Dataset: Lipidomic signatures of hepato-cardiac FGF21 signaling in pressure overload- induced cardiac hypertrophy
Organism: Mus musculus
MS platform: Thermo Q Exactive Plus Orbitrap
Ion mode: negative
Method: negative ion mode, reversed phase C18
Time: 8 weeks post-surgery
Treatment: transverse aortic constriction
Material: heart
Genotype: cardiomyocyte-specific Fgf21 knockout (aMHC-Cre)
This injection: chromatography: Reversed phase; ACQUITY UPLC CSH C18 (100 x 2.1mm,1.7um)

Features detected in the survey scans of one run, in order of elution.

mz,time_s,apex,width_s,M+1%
451.003,1067,6.3e4,50,-
158.892,1068,2.2e5,13,-
367.021,1068,6.2e4,54,-
199.850,1070,1.3e5,20,-
413.006,1070,6.3e4,10,-
180.988,1071,9.7e4,160,-
273.017,1073,1.0e5,98,-
395.035,1073,7.5e4,19,-
264.991,1073,7.3e4,309,-
223.019,1073,6.5e4,66,-
309.154,1073,6.1e4,29,-
335.014,1074,6.3e4,38,-
399.027,1074,6.1e4,24,-
567.028,1074,6.0e4,11,-
218.877,1075,7.7e4,9,-
158.892,1075,2.2e5,9,-
844.596,1075,6.2e4,95,-
212.997,1076,8.0e4,45,-
401.043,1078,6.5e4,78,-
403.021,1081,8.8e4,72,-
245.004,1081,7.5e4,41,-
158.892,1082,1.9e5,12,-
218.877,1082,7.3e4,8,-
199.850,1083,8.5e4,5,-
481.013,1083,6.2e4,77,-
271.021,1083,6.6e4,11,-
183.009,1083,6.5e4,14,-
319.003,1085,7.1e4,79,-
235.000,1086,7.5e4,376,-
199.850,1086,7.4e4,7,-
625.050,1086,7.1e4,57,-
301.012,1086,6.3e4,65,-
397.012,1087,6.1e4,8,-
501.036,1088,8.3e4,131,-
245.004,1088,7.0e4,18,-
843.594,1090,1.0e5,127,-
218.877,1090,6.4e4,5,-
389.006,1090,7.2e4,133,-
601.031,1090,6.2e4,68,-
206.988,1090,6.0e4,9,-
